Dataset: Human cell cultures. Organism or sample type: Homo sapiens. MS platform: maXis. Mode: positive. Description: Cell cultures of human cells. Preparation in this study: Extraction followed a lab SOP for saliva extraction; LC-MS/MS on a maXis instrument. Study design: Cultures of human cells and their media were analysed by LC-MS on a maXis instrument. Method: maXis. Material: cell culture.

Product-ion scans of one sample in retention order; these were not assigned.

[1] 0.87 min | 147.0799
# Peak m/z	rel_int
147.0792	23.3
130.0940	9.5
130.0496	100.0
110.0085	12.8
105.0098	10.9
84.0449	11.1

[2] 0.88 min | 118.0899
# Peak m/z	rel_int
118.0870	100.0
82.0212	13.3

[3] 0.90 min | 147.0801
# Peak m/z	rel_int
147.0778	100.0
131.0503	16.5
130.0901	12.4
130.0526	29.0
128.0174	15.7
120.0730	7.8
113.0618	11.1
111.0450	12.6
102.0564	12.4

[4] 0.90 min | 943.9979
# Peak m/z	rel_int
908.6135	46.9
887.1204	43.9
764.1218	96.9
740.0148	60.2
644.0031	62.2
557.9165	42.9
249.0623	35.7
227.0762	43.9
203.0482	80.7
189.1349	100.0

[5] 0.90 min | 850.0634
# Peak m/z	rel_int
850.0558	44.3
809.0517	16.6
809.0020	10.4
807.9957	100.0
675.9857	10.5
307.9731	12.8
249.0661	10.7
229.0934	13.3
216.9554	14.6
175.9863	10.4

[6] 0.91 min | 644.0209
# Peak m/z	rel_int
644.0122	100.0
565.0215	4.8
526.8950	4.1
475.1152	4.9
450.9964	5.9
389.2142	5.1
370.0569	2.7
282.8275	5.0
190.9286	11.6

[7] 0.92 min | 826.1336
# Peak m/z	rel_int
623.0316	25.3
622.0255	100.0
621.4276	9.6
558.0120	12.2
485.0302	9.4
475.9834	14.8
329.9514	10.4
205.0966	28.5
191.0401	9.5
188.0735	26.7

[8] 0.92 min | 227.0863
# Peak m/z	rel_int
224.0574	36.8
211.0479	45.8
203.0792	52.7
186.9538	48.8
163.1033	25.4
160.0948	100.0
129.1058	58.2
126.0898	32.8
97.0786	56.2

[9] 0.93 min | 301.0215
# Peak m/z	rel_int
301.0210	20.7
239.1327	18.7
235.1337	19.1
223.0578	59.9
221.0600	100.0
219.0414	25.9
186.0982	27.8
169.0688	20.3
159.0788	24.3
107.0671	21.9

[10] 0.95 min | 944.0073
# Peak m/z	rel_int
943.9940	100.0
710.5508	10.2
617.0087	7.0
602.6153	13.7
595.0667	7.0
551.0335	8.4
519.0271	10.7
400.9560	8.7
265.0320	9.6
151.0421	8.6

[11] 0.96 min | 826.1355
# Peak m/z	rel_int
686.1753	4.7
644.0223	7.4
623.0285	23.5
622.0263	100.0
621.9542	4.4
433.9772	4.6
291.9412	6.2
274.9352	5.3
205.0978	24.4
188.0750	16.1

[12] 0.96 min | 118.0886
# Peak m/z	rel_int
118.1196	10.3
118.0867	100.0
118.0644	15.8
117.0698	15.2

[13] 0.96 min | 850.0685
# Peak m/z	rel_int
850.0684	29.0
808.9968	20.8
807.9942	100.0
675.9619	11.3
564.9620	15.3
486.2774	11.9
472.2821	11.9
359.9467	14.5
319.9280	19.4
227.0850	23.9

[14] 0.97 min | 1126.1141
# Peak m/z	rel_int
943.9872	12.3
922.0236	39.1
791.4534	7.9
638.5102	7.6
206.1056	6.8
206.0671	8.0
205.0973	100.0
190.0714	7.9
189.0739	10.0
188.0707	52.1

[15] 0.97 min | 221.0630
# Peak m/z	rel_int
202.1071	100.0
202.0348	96.4
186.9521	72.1
186.0900	99.1
168.0514	49.6
164.9165	73.9

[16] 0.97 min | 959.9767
# Peak m/z	rel_int
959.9661	100.0
957.9816	56.1
818.0178	44.0
796.8893	47.8
702.1093	30.4
677.0399	28.5
647.9691	31.9
568.9885	42.0
564.9402	27.1
249.0598	30.4

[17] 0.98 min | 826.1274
# Peak m/z	rel_int
644.0256	12.0
623.0214	17.9
622.0254	100.0
596.8343	9.1
540.0092	13.7
331.9445	11.8
206.0980	10.6
205.0970	40.8
205.0502	9.7
188.0745	52.9

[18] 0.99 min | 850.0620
# Peak m/z	rel_int
850.0579	55.0
810.0369	12.2
808.9924	36.9
808.0001	100.0
675.9805	28.3
619.6242	14.6
535.0260	12.2
451.9525	11.9
436.9330	16.9
435.9307	11.4

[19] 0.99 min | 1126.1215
# Peak m/z	rel_int
945.9987	11.2
943.9840	9.1
923.0549	7.8
922.9879	18.0
922.0144	59.3
223.0938	9.2
206.1012	14.3
205.0995	100.0
188.0694	71.4
152.8658	9.3

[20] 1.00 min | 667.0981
# Peak m/z	rel_int
623.0302	29.0
622.0316	100.0
559.0149	11.8
553.2875	10.9
496.9429	10.9
441.9948	11.4
353.9453	13.6
338.6628	12.9
265.0298	12.8
228.1282	12.8

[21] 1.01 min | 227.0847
# Peak m/z	rel_int
210.1189	42.9
205.1217	38.6
169.0952	32.3
163.1002	38.1
160.0962	100.0
145.1055	65.6
142.0831	31.2
129.0970	53.4
114.0930	50.8
112.0691	83.6

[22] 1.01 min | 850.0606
# Peak m/z	rel_int
809.0142	19.6
808.9749	18.5
807.9987	100.0
675.9909	12.7
675.9645	9.9
655.9775	10.9
635.9595	8.4
431.9541	9.3
385.7833	8.0
273.9132	10.3

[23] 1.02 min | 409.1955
# Peak m/z	rel_int
407.2129	17.1
391.0850	15.5
371.1255	23.9
325.9920	26.1
205.0965	98.4
189.0749	22.3
188.0760	100.0
181.0781	23.5
149.0235	29.3
102.0701	19.7

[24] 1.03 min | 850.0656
# Peak m/z	rel_int
809.0677	8.4
808.0042	100.0
676.0148	10.5
644.0085	15.4
583.9719	8.5
451.9653	12.9
396.9706	8.1
283.1052	14.2
228.0820	8.0
227.0734	9.8

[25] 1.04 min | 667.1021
# Peak m/z	rel_int
623.0424	22.0
622.0345	100.0
527.0691	12.2
458.7107	16.5
433.9949	14.8
377.9883	17.4
362.9909	18.3
352.9484	14.6
269.9353	15.3
186.9688	19.2

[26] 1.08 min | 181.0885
# Peak m/z	rel_int
181.0862	100.0
161.9549	4.4
159.9679	45.3
153.1403	11.7
141.9639	20.9
138.1054	16.6
86.1010	5.4

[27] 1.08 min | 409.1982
# Peak m/z	rel_int
232.2027	23.2
227.0835	20.4
206.0956	27.6
205.0968	100.0
188.0673	57.7
159.0951	24.8
146.0598	13.8
129.1145	33.9

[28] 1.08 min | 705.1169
# Peak m/z	rel_int
644.0145	55.6
622.0533	30.6
579.9747	26.0
576.0825	31.8
535.5154	36.8
528.0243	29.9
491.1118	26.4
312.9690	24.1
230.9037	26.4
84.0827	100.0

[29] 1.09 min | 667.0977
# Peak m/z	rel_int
622.0269	100.0
558.0168	6.5
532.9645	6.5
499.1417	16.2
476.0018	12.0
469.0757	15.9
456.9818	8.8
415.9805	8.8
352.9659	13.9
271.0027	6.7

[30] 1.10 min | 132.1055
# Peak m/z	rel_int
132.1039	100.0
113.9711	6.3
111.0234	5.3
86.8983	2.7
86.0967	23.3
86.0761	6.2

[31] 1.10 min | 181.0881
# Peak m/z	rel_int
181.0854	100.0
165.0565	34.9
164.0726	19.2
159.9681	17.7
157.9729	26.3
139.9645	14.5
132.9700	18.7
123.0367	22.1
113.9672	22.6
99.9799	23.3

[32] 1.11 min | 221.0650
# Peak m/z	rel_int
188.7829	92.7
187.1002	95.8
186.0914	100.0

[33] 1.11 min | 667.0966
# Peak m/z	rel_int
623.0417	27.3
622.0344	100.0
540.0347	19.2
533.0771	16.1
455.9733	15.6
362.9903	18.0
353.0127	29.0
283.0535	16.1
188.9709	15.6
171.0630	18.2

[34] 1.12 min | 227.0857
# Peak m/z	rel_int
211.1355	47.2
187.1100	51.8
176.0016	46.7
169.1022	29.9
160.1011	24.4
129.1041	100.0
118.0862	36.5
85.0281	11.7

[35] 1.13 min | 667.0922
# Peak m/z	rel_int
622.0949	14.1
622.0235	100.0
558.0179	12.8
489.1000	16.4
456.9996	13.5
433.9377	12.8
353.9479	11.5
337.1051	10.7
331.9445	10.6
245.9350	11.0

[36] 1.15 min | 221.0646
# Peak m/z	rel_int
202.0157	33.8
186.0804	49.3
158.0678	66.2
108.0670	100.0

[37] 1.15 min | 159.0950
# Peak m/z	rel_int
159.0949	100.0
130.0683	17.7
113.9633	14.1
102.0898	16.7
101.0641	16.7
100.9417	18.7

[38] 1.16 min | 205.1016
# Peak m/z	rel_int
205.0984	23.0
189.0748	10.9
188.0707	100.0
146.0612	25.8
118.0682	4.0

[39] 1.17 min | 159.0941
# Peak m/z	rel_int
159.0938	100.0
141.9594	37.8
132.0825	22.9
128.0246	45.8
117.0613	40.1

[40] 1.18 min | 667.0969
# Peak m/z	rel_int
623.0197	12.9
622.0281	100.0
621.8345	14.7
539.9928	14.2
460.0086	19.6
459.0878	16.0
414.0965	14.7
398.9615	12.0
359.0233	13.1
276.0717	29.1

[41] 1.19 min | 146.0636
# Peak m/z	rel_int
146.0632	100.0
130.0476	97.7
128.0141	9.4
127.0885	14.1
127.0468	12.5
118.0615	18.0
110.0112	12.5
105.0131	15.7
91.0563	12.0
84.0408	15.2

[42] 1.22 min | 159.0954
# Peak m/z	rel_int
159.0923	100.0
146.9833	12.0
141.9587	32.3
132.1376	13.5
132.0856	14.8
101.0832	14.3

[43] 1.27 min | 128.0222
# Peak m/z	rel_int
111.0418	100.0
110.0971	71.4
89.9408	86.6

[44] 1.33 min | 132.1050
# Peak m/z	rel_int
113.0651	30.5
86.0994	100.0

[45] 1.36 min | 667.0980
# Peak m/z	rel_int
624.0365	9.5
623.0351	48.9
622.0295	100.0
559.0302	13.9
514.7300	9.7
456.9532	17.4
393.9647	12.0
377.0007	9.8
338.9574	9.7
245.9838	10.9

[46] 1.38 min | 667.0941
# Peak m/z	rel_int
624.0233	17.4
622.0958	13.6
622.0302	100.0
608.0129	14.7
558.0086	11.9
476.0073	16.7
471.1482	15.7
442.2074	14.2
382.9205	11.7
354.8166	19.9

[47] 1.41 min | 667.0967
# Peak m/z	rel_int
623.0723	15.0
622.0325	100.0
540.0203	10.0
520.9696	9.3
424.0159	13.9
415.9717	9.7
373.9540	14.8
306.7704	10.9
217.9788	15.0
188.0110	14.6

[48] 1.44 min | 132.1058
# Peak m/z	rel_int
132.1042	100.0
113.9665	19.2
86.0941	35.7

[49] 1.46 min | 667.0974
# Peak m/z	rel_int
638.2913	14.6
623.0212	40.9
622.2311	12.2
622.0245	100.0
602.0025	13.7
540.9678	13.3
455.9725	13.3
331.9424	12.6
311.8779	23.7
225.9339	16.1

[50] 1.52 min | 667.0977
# Peak m/z	rel_int
623.0275	19.8
622.0272	100.0
553.9143	11.0
509.2849	10.0
475.9995	11.7
444.0751	11.9
411.1703	10.3
391.9673	13.3
336.9544	11.2
322.1958	9.9

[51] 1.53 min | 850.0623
# Peak m/z	rel_int
809.0023	35.7
808.0568	10.2
808.0004	100.0
675.9838	23.6
563.9702	10.1
529.9385	7.8
462.7871	10.9
451.9469	9.2
346.8466	8.7
191.0343	7.7

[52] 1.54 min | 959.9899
# Peak m/z	rel_int
957.9756	100.0
940.9779	47.3
937.9001	48.8
868.0961	49.6
767.1949	55.8
762.2147	65.1
644.0089	65.1
575.9000	56.6
350.9904	41.9
292.0745	51.2

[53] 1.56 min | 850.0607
# Peak m/z	rel_int
809.0509	14.8
808.9976	19.1
808.0104	100.0
691.1348	13.0
675.9977	22.4
644.0107	12.0
543.9531	20.8
361.9365	10.5
358.9362	12.8
302.9363	11.1

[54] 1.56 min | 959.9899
# Peak m/z	rel_int
957.9763	100.0
849.1588	41.7
829.7614	44.4
729.9768	21.4
665.8431	33.1
650.3371	22.5
521.6832	38.0
500.3105	34.2
495.8018	27.3
342.8510	41.7

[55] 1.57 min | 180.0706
# Peak m/z	rel_int
180.0679	43.3
105.0354	100.0

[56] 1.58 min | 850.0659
# Peak m/z	rel_int
809.0040	8.5
808.0660	16.2
807.9938	100.0
656.0025	9.5
644.0103	9.5
583.9367	9.2
574.0905	8.4
328.9671	12.5
292.9178	7.4
235.1141	10.3

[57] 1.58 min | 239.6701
# Peak m/z	rel_int
223.1394	33.3
163.1018	32.4
161.0782	51.4
160.0972	33.3
157.1336	53.6
139.1196	100.0
126.0927	68.9
112.0775	53.6
108.0784	32.9
100.0645	62.6

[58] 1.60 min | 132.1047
# Peak m/z	rel_int
132.1046	100.0
113.9677	7.7
87.0403	12.4
86.0987	69.4
84.0440	9.9

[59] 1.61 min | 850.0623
# Peak m/z	rel_int
850.0554	29.2
808.9952	36.7
807.9965	100.0
677.0253	13.9
675.9692	12.4
523.9554	13.5
452.9567	11.1
320.9291	11.9
245.9313	11.0
175.9846	9.5

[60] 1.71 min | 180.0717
# Peak m/z	rel_int
163.0420	17.3
105.0340	100.0
98.0688	24.0

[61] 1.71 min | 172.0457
# Peak m/z	rel_int
172.0432	100.0
158.0447	25.2
127.0451	10.8
126.0667	11.1
113.9680	16.9
109.1070	3.3
90.9505	22.2

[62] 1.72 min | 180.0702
# Peak m/z	rel_int
180.0662	34.7
161.8746	4.9
134.9406	4.7
126.9748	18.7
105.0336	100.0
95.0531	17.0

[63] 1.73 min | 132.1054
# Peak m/z	rel_int
132.1033	100.0
113.9661	10.0
98.9870	11.0
86.0998	85.3

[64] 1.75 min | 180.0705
# Peak m/z	rel_int
180.0699	7.6
163.0765	9.4
105.0356	100.0

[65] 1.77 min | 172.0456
# Peak m/z	rel_int
172.0435	100.0
156.1364	27.8
153.0850	20.0
144.1024	13.9
137.1045	32.8
130.9720	28.3
105.0612	26.1
105.0369	26.7

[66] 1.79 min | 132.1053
# Peak m/z	rel_int
132.1041	100.0
117.8274	4.1
109.5272	10.6
99.5114	9.0
88.2294	5.8
86.1486	10.2
86.0987	78.2

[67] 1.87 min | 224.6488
# Peak m/z	rel_int
207.1277	51.6
179.1126	37.5
163.1132	92.6
160.1013	100.0
150.1068	34.0
129.1048	36.3
128.1130	36.7
112.0793	52.3
111.0941	53.9
94.0667	55.1

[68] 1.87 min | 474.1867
# Peak m/z	rel_int
474.1814	41.4
429.3286	18.3
376.0905	15.0
359.1261	35.6
350.9068	14.5
329.1387	15.0
327.1279	100.0
299.1551	22.3
295.0889	19.8
166.0720	18.3

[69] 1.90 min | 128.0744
# Peak m/z	rel_int
128.0729	100.0
111.0747	66.7

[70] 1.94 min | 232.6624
# Peak m/z	rel_int
206.1316	27.8
163.1080	51.6
161.0998	59.7
160.0948	97.7
143.1187	100.0
126.0952	31.6
125.1068	87.8
118.0891	48.1
114.0960	55.1
109.0695	41.7

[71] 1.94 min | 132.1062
# Peak m/z	rel_int
132.1024	100.0
113.9699	9.5
113.0345	11.8
103.0538	12.1
86.1000	65.4

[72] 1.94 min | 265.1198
# Peak m/z	rel_int
247.1821	62.9
246.1333	67.4
239.0072	37.8
224.0572	57.0
218.1559	57.0
199.0939	45.2
145.0543	54.8
137.1286	71.9
123.0864	61.5
122.0699	100.0

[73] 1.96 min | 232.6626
# Peak m/z	rel_int
224.1402	22.0
215.9122	20.4
162.1065	19.1
161.0990	34.6
160.0973	100.0
143.1223	64.1
142.0843	18.9
126.0923	25.9
112.0799	20.2
100.0751	32.2

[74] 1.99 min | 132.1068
# Peak m/z	rel_int
114.9684	23.9
86.0973	100.0

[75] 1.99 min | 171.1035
# Peak m/z	rel_int
156.0916	10.8
154.1031	100.0
130.5312	38.9

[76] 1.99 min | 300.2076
# Peak m/z	rel_int
284.1548	10.9
283.2725	6.6
283.1721	100.0
253.2495	9.7
239.1608	10.5
215.9986	8.8
177.1079	10.9
133.0847	4.7
89.0622	18.2

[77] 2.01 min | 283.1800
# Peak m/z	rel_int
283.1789	100.0
265.2502	29.7
265.1631	19.9
247.0315	21.3
241.1380	21.6
135.1204	27.4
135.0880	28.0
133.0877	46.7
89.0629	78.7
81.0754	28.8

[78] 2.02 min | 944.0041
# Peak m/z	rel_int
943.9920	100.0
932.9820	8.3
859.4683	7.6
652.0021	8.6
602.9166	9.5
582.0106	8.1
385.9602	10.9
325.2687	9.1
324.2610	10.0
261.1118	7.7

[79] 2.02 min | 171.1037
# Peak m/z	rel_int
171.1076	100.0
153.1026	13.6
134.9447	20.8
125.1109	13.3

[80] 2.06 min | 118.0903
# Peak m/z	rel_int
118.0871	100.0
89.0752	10.5

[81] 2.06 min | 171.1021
# Peak m/z	rel_int
171.1023	100.0
153.0629	18.7
125.9909	20.2
125.0921	21.4

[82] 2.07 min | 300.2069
# Peak m/z	rel_int
285.1811	7.2
284.1808	23.3
283.2678	6.7
283.1754	100.0
283.0565	4.3
239.1554	5.9
203.8694	6.6
133.0868	10.9
133.0571	4.7
87.0455	5.4

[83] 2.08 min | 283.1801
# Peak m/z	rel_int
266.2290	12.4
265.1482	23.8
239.1482	23.5
205.1936	22.9
177.1127	40.3
160.0982	20.6
133.1080	30.8
133.0867	100.0
85.1049	26.0
84.0447	27.6

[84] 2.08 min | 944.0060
# Peak m/z	rel_int
898.7759	65.2
863.9400	52.7
814.1393	58.9
657.9807	100.0
633.0135	67.8
496.1470	70.5
486.9741	66.9
426.7959	61.6
383.0244	54.4
337.1487	50.9

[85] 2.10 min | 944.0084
# Peak m/z	rel_int
811.1478	67.5
766.0514	55.0
703.2546	62.5
640.8801	50.9
582.1462	89.2
482.2115	100.0
471.2612	55.9
359.2534	81.7
316.0310	61.7
308.8703	78.3

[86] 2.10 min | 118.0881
# Peak m/z	rel_int
118.0877	100.0
100.0238	13.2

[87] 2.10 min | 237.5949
# Peak m/z	rel_int
203.0813	11.9
195.1017	11.1
164.0621	100.0
157.1243	15.1
150.0731	14.6
134.0585	14.9
131.0711	17.4
130.0514	20.1
102.0557	11.9
84.0498	15.2

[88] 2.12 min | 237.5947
# Peak m/z	rel_int
196.9128	28.2
167.0354	24.2
166.0839	22.4
164.0632	100.0
157.1333	41.2
142.0873	26.4
130.0526	90.0
125.0311	24.9
122.0356	21.2
118.0806	23.9

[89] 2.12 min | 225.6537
# Peak m/z	rel_int
207.1366	18.0
163.1094	25.0
160.0980	100.0
143.0930	19.9
129.1065	73.3
118.0876	23.9
112.0769	65.7
109.0799	28.9
100.0826	23.9
82.0647	24.7

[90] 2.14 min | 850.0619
# Peak m/z	rel_int
809.0073	27.1
807.9990	100.0
675.9702	32.6
644.0181	13.5
567.9413	13.0
547.2207	17.5
426.9032	12.2
349.1029	13.8
337.9448	12.0
299.9405	14.6

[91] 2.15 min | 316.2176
# Peak m/z	rel_int
297.0977	60.2
289.0316	82.7
253.1640	76.5
241.1743	61.2
225.1143	70.4
216.1167	70.4
155.1002	68.4
149.0579	74.5
139.0127	100.0
123.1223	91.8

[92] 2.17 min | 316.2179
# Peak m/z	rel_int
261.1531	54.5
241.1615	59.8
236.1389	100.0
213.1301	48.2
165.0395	69.6
123.1191	84.8
102.0931	55.4

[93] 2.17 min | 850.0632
# Peak m/z	rel_int
809.0002	23.4
807.9924	100.0
695.9967	13.0
634.8039	11.5
622.5814	12.9
319.9482	13.7
317.9431	12.6
279.2417	13.2
248.9253	12.8
227.9293	15.0

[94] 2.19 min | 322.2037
# Peak m/z	rel_int
299.0923	13.7
266.8682	34.5
263.0893	27.7
260.1119	28.9
195.0101	21.7
163.1136	28.1
160.0989	100.0
157.0101	7.2
111.0454	7.6

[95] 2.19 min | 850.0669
# Peak m/z	rel_int
810.0155	15.4
808.9990	26.0
808.0103	100.0
734.5956	14.9
675.9847	18.2
644.0126	15.5
523.9958	11.4
384.7625	10.9
297.9356	10.8
154.0563	18.2

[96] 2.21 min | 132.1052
# Peak m/z	rel_int
132.1032	100.0
113.9634	21.5
109.5160	29.0
86.0980	88.4

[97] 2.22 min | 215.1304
# Peak m/z	rel_int
215.1265	100.0
179.1038	20.8
156.0826	20.8
109.0649	18.3

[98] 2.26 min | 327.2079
# Peak m/z	rel_int
311.1859	11.4
285.2719	13.3
283.1710	21.3
182.9883	12.8
177.1106	48.4
134.0969	17.5
133.0873	100.0
91.0629	11.5
90.0668	12.0
89.0619	45.9

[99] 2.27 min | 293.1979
# Peak m/z	rel_int
285.1971	28.1
277.2559	9.7
275.2685	21.4
254.8925	27.7
252.9376	30.7
228.1091	8.8
203.1171	67.6
202.1078	100.0
193.1440	77.7

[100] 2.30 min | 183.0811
# Peak m/z	rel_int
183.0827	100.0
165.0853	11.6
161.0713	16.2
138.0893	17.8
119.0821	19.4
117.9824	15.3
99.0256	4.2

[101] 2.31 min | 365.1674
# Peak m/z	rel_int
363.1597	64.5
363.0130	39.8
341.0442	36.6
340.8989	21.5
330.1237	100.0
322.1027	69.9
300.0902	60.2
203.1141	86.0
193.1808	15.1
122.9749	72.1

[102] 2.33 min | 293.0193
# Peak m/z	rel_int
293.0237	100.0
291.1614	22.1
203.9192	16.3
199.9532	25.4
156.1016	30.2

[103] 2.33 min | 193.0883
# Peak m/z	rel_int
135.0855	100.0

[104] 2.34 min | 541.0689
# Peak m/z	rel_int
510.9991	11.5
283.1294	10.0
271.0897	15.0
271.0327	100.0
267.1627	15.8
267.1248	10.6
257.0032	10.6
222.0407	17.7
163.1059	12.3
156.0121	42.9

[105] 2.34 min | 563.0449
# Peak m/z	rel_int
459.0359	8.1
436.4275	6.1
335.1843	6.3
313.0239	6.9
295.0177	11.9
294.0118	27.7
293.1795	7.3
293.0125	100.0
291.1629	6.0
172.0637	6.2

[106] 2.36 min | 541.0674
# Peak m/z	rel_int
539.3449	7.3
439.9083	11.6
433.9427	7.3
322.2067	11.2
273.0242	19.8
271.0333	100.0
269.1328	9.9
268.1582	9.2
229.9258	9.2
156.0131	32.7

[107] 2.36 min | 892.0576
# Peak m/z	rel_int
699.5654	11.6
624.0376	13.6
623.0432	27.0
622.0271	100.0
540.0001	12.8
384.0219	14.8
273.0237	13.7
271.0284	85.5
186.9550	9.0
156.0154	22.5

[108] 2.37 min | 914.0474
# Peak m/z	rel_int
876.1674	6.1
800.5551	12.5
733.0014	6.5
727.6865	8.9
645.0093	6.2
644.0166	18.7
638.3239	7.2
380.9969	5.8
294.0179	21.2
293.0120	100.0

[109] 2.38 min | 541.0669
# Peak m/z	rel_int
523.1754	4.2
293.0270	4.7
273.0295	11.2
272.0309	13.0
271.0332	100.0
269.1423	4.5
156.0123	33.1
108.0456	5.7
92.0497	11.1

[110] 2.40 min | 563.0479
# Peak m/z	rel_int
311.0212	4.5
295.0135	15.9
294.0163	14.2
293.0140	100.0

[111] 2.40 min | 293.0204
# Peak m/z	rel_int
275.2473	71.8
273.0751	100.0
258.1041	28.1
199.9619	79.7
101.0665	68.7

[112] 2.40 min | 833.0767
# Peak m/z	rel_int
563.0375	15.2
295.0137	8.9
294.0169	11.9
293.0148	100.0

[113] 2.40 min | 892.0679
# Peak m/z	rel_int
623.0514	9.4
623.0253	12.1
622.0318	100.0
540.0242	8.5
455.9935	7.1
311.9402	5.6
271.0322	65.6
177.9714	4.7
157.0175	5.8
156.0148	15.9

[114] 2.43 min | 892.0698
# Peak m/z	rel_int
622.0301	100.0
621.0141	13.0
539.9957	11.4
479.0421	12.4
477.9821	12.9
297.1260	11.6
272.0327	22.3
271.0317	96.1
229.9200	15.3
156.0058	17.2

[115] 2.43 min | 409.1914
# Peak m/z	rel_int
407.1920	69.7
406.4807	20.4
390.8454	66.2
389.8670	59.1
372.0132	39.4
318.9669	30.3
197.0512	100.0
163.1175	61.2
141.1073	41.5
112.0761	74.6

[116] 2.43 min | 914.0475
# Peak m/z	rel_int
790.9427	13.5
644.0789	15.7
644.0170	15.2
634.9722	12.5
583.5878	12.3
413.9826	13.3
294.0132	22.9
293.0173	100.0
265.0463	12.5
141.9899	14.7

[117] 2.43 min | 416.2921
# Peak m/z	rel_int
414.2610	56.6
398.8357	18.9
380.2059	76.4
372.2293	29.2
371.2286	100.0
351.2056	65.1
345.0073	61.3
206.1941	73.6

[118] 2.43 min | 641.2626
# Peak m/z	rel_int
499.1063	68.8
489.5927	85.7
466.8658	100.0
417.0111	67.9
414.2676	70.6
383.2628	91.1
371.2282	83.1
156.0128	72.3
133.0876	74.1
89.0606	76.8
